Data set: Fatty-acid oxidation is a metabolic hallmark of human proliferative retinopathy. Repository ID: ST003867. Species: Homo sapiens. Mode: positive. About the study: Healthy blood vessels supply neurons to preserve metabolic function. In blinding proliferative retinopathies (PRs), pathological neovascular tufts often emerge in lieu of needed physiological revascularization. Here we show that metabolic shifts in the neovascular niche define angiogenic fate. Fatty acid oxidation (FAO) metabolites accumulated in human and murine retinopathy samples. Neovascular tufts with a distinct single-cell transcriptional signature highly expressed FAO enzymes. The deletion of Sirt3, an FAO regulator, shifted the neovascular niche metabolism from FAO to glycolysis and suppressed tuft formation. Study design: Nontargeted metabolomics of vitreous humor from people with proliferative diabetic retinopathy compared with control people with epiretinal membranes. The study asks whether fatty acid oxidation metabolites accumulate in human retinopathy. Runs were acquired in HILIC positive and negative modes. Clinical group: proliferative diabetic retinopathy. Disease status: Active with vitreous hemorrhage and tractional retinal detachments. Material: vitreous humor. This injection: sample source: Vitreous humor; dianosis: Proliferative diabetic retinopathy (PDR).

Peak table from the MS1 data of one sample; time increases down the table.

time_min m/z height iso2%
9.46 112.076 9.9e4 -
9.47 207.050 1.7e5 -
9.47 101.107 1.4e5 -
9.47 147.316 1.1e5 -
9.48 231.065 4.7e5 -
9.48 359.164 3.1e5 -
9.48 331.165 3.1e5 -
9.48 521.234 2.4e5 -
9.48 215.139 2.0e5 -
9.48 527.252 1.6e5 -
9.48 530.198 1.1e5 -
9.49 340.129 1.4e5 -
9.51 194.033 2.9e5 -
9.51 111.075 1.9e5 -
9.51 226.116 1.8e5 -
9.51 204.134 1.2e5 -
9.51 72.081 9.3e5 -
9.51 156.073 1.8e5 -
9.51 156.080 1.7e5 -
9.51 89.107 1.5e5 -
9.51 368.128 1.4e5 -
9.52 176.123 7.7e5 -
9.52 157.074 2.5e5 -
9.52 216.014 1.4e5 -
9.53 114.091 7.2e5 -
9.53 217.107 6.2e5 -
9.53 149.023 5.7e5 -
9.55 200.040 8.2e5 -
9.57 240.029 1.9e5 -
9.58 100.076 4.2e5 -
9.58 166.086 5.7e5 -
9.58 156.073 1.5e5 -
9.58 111.055 1.3e5 -
9.58 214.084 1.1e5 -
9.60 174.124 1.1e5 -
9.61 141.000 9.6e5 -
9.61 114.091 7.4e5 -
9.62 191.139 4.2e5 -
9.62 203.139 1.6e5 -
9.62 262.011 1.4e5 -
9.63 217.107 6.7e5 -
9.71 118.086 5.4e5 -
9.73 144.102 1.4e6 -
9.76 214.084 9.9e4 -
9.79 204.147 1.5e5 -
9.79 161.128 1.6e6 -
9.79 204.153 1.0e6 -
9.79 172.108 1.2e5 -
9.85 144.982 9.2e5 -
9.87 220.934 1.6e5 -
9.89 178.086 4.9e5 -
9.93 188.176 7.9e5 -
9.94 265.112 7.1e5 5
9.94 122.071 2.9e5 -
9.94 288.922 2.2e5 -
9.97 214.095 1.2e5 -
9.99 149.023 5.8e5 -
10.04 84.960 4.8e5 -
10.08 149.023 6.0e5 -
10.11 171.149 1.6e6 -
10.12 118.065 6.6e5 -
10.13 215.093 1.6e6 -
10.13 214.084 1.1e5 -
10.15 241.155 4.8e5 -
10.16 226.951 1.2e5 -
10.26 144.982 8.2e5 -
10.26 178.086 1.3e5 -
10.28 214.085 1.1e5 -
10.33 217.107 7.1e5 -
10.33 231.170 1.4e5 -
10.33 141.000 8.7e5 -
10.40 175.144 1.5e6 -
10.40 114.091 7.6e5 -
10.42 214.084 1.1e5 -
10.43 198.124 1.1e6 -
10.43 220.105 8.1e5 -
10.43 154.134 1.9e5 8
10.44 236.079 2.6e5 8
10.46 104.107 1.1e6 -
10.50 170.092 1.1e6 2
10.50 192.074 1.1e5 -
10.51 296.066 2.4e5 -
10.52 175.119 6.0e5 -
10.52 113.107 2.9e5 -
10.61 144.982 7.4e5 -
10.69 149.023 6.5e5 -
10.72 217.107 7.0e5 -
10.72 214.084 1.2e5 -
10.76 159.149 1.5e5 -
10.77 260.197 1.6e5 -
10.78 118.065 6.5e5 -
10.80 171.149 1.5e6 -
10.81 214.084 1.1e5 -
10.83 125.986 1.6e6 -
10.86 144.982 7.6e5 -
10.86 145.170 1.1e5 -
10.87 214.084 1.1e5 -
10.88 149.023 5.9e5 -
10.89 217.107 6.9e5 -
10.95 217.107 7.7e5 -
10.95 246.181 1.4e5 -
10.96 141.000 9.5e5 -
10.97 118.065 6.7e5 -
10.97 214.095 1.2e5 -
10.98 171.149 1.5e6 -
10.98 144.982 7.5e5 -
10.99 125.986 1.6e6 -
11.02 118.065 6.3e5 -
11.04 125.986 1.6e6 -
11.04 205.155 7.5e5 -
11.07 214.084 1.2e5 -
11.08 214.085 1.0e5 -
11.10 214.095 1.1e5 -
11.14 100.076 4.3e5 -
11.19 125.986 1.6e6 -
11.20 217.107 7.1e5 -
11.20 149.023 6.6e5 -
11.30 129.102 3.1e5 5
11.34 214.084 1.1e5 -
11.35 171.149 1.5e6 -
11.36 118.065 6.8e5 -
11.37 114.091 7.4e5 -
11.39 130.086 2.4e5 -
11.41 125.986 1.5e6 -
11.43 217.107 6.7e5 -
11.46 214.084 1.0e5 -
11.51 125.986 1.5e6 -
11.51 141.000 9.5e5 -
11.63 217.107 6.8e5 -
11.65 182.985 7.5e5 -
11.67 214.084 1.3e5 -
11.68 357.249 1.9e5 -
11.69 179.128 3.4e5 -
11.70 217.107 7.5e5 -
11.73 144.982 7.0e5 -
11.75 125.986 1.5e6 -
11.81 141.000 9.4e5 -
11.81 217.107 7.4e5 -
11.84 182.985 8.0e5 -
11.85 184.073 4.5e5 -
11.87 214.084 1.1e5 -
11.93 217.107 7.3e5 -
11.94 214.084 1.1e5 -
11.95 144.982 7.0e5 -
12.01 217.107 7.6e5 -
12.05 141.000 1.0e6 -
12.05 216.085 7.6e5 -
12.05 217.107 7.2e5 -
12.05 149.023 6.5e5 -
12.05 214.084 1.1e5 -
12.06 125.986 1.4e6 -
12.12 214.095 1.2e5 -
12.15 214.084 1.1e5 -
12.17 214.085 1.1e5 -
12.18 214.095 1.4e5 -
12.24 217.107 7.2e5 -
12.26 84.960 4.0e5 -
12.28 125.986 1.4e6 -
12.30 144.982 6.9e5 -
12.30 214.084 1.3e5 -
12.34 217.107 6.8e5 -
12.35 141.959 9.7e5 -
12.41 214.085 1.2e5 -
12.45 144.982 7.1e5 -
12.46 214.084 1.2e5 -
12.47 217.107 7.8e5 -
12.47 216.085 7.7e5 -
12.47 149.023 6.9e5 -
12.47 118.065 6.5e5 -
12.48 141.000 1.1e6 -
12.49 84.960 3.8e5 -
12.52 214.095 1.5e5 -
12.56 216.085 8.2e5 -
12.56 217.107 7.1e5 -
12.59 125.986 1.4e6 -
12.61 118.065 6.2e5 -
12.65 114.091 7.3e5 -
12.65 118.065 6.8e5 -
12.67 125.986 1.3e6 -
12.67 84.960 3.8e5 -
12.70 141.959 1.1e6 -
12.70 173.081 1.1e5 -
12.74 214.084 1.1e5 -
12.76 125.986 1.3e6 -
12.77 217.107 7.3e5 -
12.79 144.982 6.9e5 -
12.79 149.023 5.7e5 -
12.81 125.986 1.3e6 -
12.82 141.959 1.2e6 -
12.82 141.000 1.0e6 -
12.84 217.107 6.4e5 -
12.86 149.023 5.9e5 -
12.86 100.076 4.0e5 -
12.89 125.986 1.3e6 -
12.89 214.084 1.2e5 -
12.97 141.959 1.3e6 -
12.97 214.085 1.1e5 -
13.00 217.107 7.8e5 -
13.03 141.959 1.3e6 -
13.07 125.986 1.3e6 -
